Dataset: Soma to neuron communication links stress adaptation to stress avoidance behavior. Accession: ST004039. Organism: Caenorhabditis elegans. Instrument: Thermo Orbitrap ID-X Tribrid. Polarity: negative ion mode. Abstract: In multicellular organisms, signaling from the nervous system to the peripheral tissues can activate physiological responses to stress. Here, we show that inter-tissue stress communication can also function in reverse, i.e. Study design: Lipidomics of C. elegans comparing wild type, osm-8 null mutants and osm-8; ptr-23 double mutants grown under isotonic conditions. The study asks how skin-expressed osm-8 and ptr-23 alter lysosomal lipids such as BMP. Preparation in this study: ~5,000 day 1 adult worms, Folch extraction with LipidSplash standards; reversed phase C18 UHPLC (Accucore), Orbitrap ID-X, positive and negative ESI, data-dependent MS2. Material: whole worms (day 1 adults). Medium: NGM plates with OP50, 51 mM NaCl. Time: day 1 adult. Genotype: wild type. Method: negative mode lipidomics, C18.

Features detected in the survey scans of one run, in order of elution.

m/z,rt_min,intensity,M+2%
824.6604,18.36,5.2e5,-
840.6908,18.36,3.7e5,-
982.7164,18.36,3.0e5,-
1492.9356,18.36,5.2e4,-
718.6114,18.38,5.6e5,-
887.7213,18.38,4.9e5,17
804.6715,18.38,3.0e5,-
903.6881,18.38,1.6e5,-
772.6217,18.38,1.1e5,-
758.5784,18.38,8.7e4,-
535.2759,18.38,8.4e4,-
978.7155,18.38,7.2e4,-
708.6144,18.41,3.1e5,-
648.5934,18.41,5.3e4,-
826.6323,18.43,2.8e5,-
651.5568,18.43,1.6e5,-
932.7405,18.46,5.3e5,-
788.6170,18.46,1.4e5,-
758.4703,18.46,1.2e5,-
872.7181,18.46,1.0e5,-
1016.7699,18.46,7.7e4,-
966.7515,18.48,1.2e5,-
992.7676,18.48,9.8e4,-
281.1394,18.48,5.6e4,-
297.2071,18.48,5.3e4,-
712.6467,18.51,4.3e5,-
269.1394,18.51,1.1e5,-
669.5673,18.51,9.9e4,-
297.1707,18.51,5.8e4,-
443.1920,18.51,5.7e4,-
387.2385,18.51,5.3e4,-
471.2235,18.51,5.2e4,-
949.7577,18.53,1.4e5,-
313.2384,18.53,1.2e5,-
385.1865,18.53,1.2e5,-
253.1444,18.53,1.1e5,-
361.1501,18.53,1.1e5,-
259.0822,18.53,1.1e5,-
283.2278,18.53,9.4e4,-
303.1085,18.53,8.8e4,-
385.2229,18.53,8.2e4,-
280.2362,18.53,8.1e4,-
261.0979,18.53,7.8e4,-
449.2390,18.53,7.6e4,-
397.1865,18.53,7.4e4,-
417.1764,18.53,7.1e4,-
355.2851,18.53,7.1e4,-
395.1919,18.53,7.0e4,-
547.2759,18.53,6.4e4,-
623.5727,18.53,6.1e4,-
509.2604,18.53,5.9e4,-
390.1848,18.53,5.9e4,-
876.6476,18.56,3.5e5,-
778.6171,18.56,3.4e5,-
459.2597,18.56,9.6e4,-
256.1998,18.56,8.0e4,-
341.1967,18.56,7.7e4,-
449.2027,18.56,7.5e4,-
355.1395,18.56,7.5e4,-
383.2072,18.56,7.2e4,-
289.1656,18.56,6.9e4,-
521.2603,18.56,6.7e4,-
391.1606,18.56,6.6e4,-
311.2591,18.56,6.1e4,-
343.2487,18.56,6.1e4,-
385.1501,18.56,6.0e4,-
416.0217,18.56,5.6e4,-
447.2597,18.56,5.3e4,-
376.1692,18.56,5.3e4,-
341.1237,18.56,5.3e4,-
403.1606,18.56,5.3e4,-
387.2751,18.56,5.2e4,-
473.2835,18.58,1.2e5,-
517.2653,18.58,8.0e4,-
427.3064,18.58,6.4e4,-
358.1949,18.58,5.2e4,-
914.7294,18.61,5.7e5,22
677.5726,18.61,1.4e5,-
916.7000,18.61,7.4e4,-
733.5981,18.61,6.3e4,-
471.2596,18.61,6.0e4,-
401.2543,18.61,5.5e4,-
501.3067,18.61,5.5e4,-
339.1446,18.61,5.5e4,-
399.1659,18.61,5.2e4,-
651.5568,18.63,1.9e5,-
313.0785,18.63,1.8e5,-
517.3017,18.63,7.0e4,-
616.5671,18.63,5.8e4,-
335.1711,18.63,5.4e4,-
782.5966,18.66,2.4e5,-
980.7670,18.66,1.5e5,-
764.6383,18.66,1.2e5,-
919.7235,18.66,9.4e4,-
715.6203,18.68,4.0e5,-
901.7371,18.68,2.3e5,-
1493.9484,18.68,1.1e5,43
954.7512,18.68,9.7e4,-
794.6490,18.68,9.0e4,-
387.0260,18.71,9.0e4,-
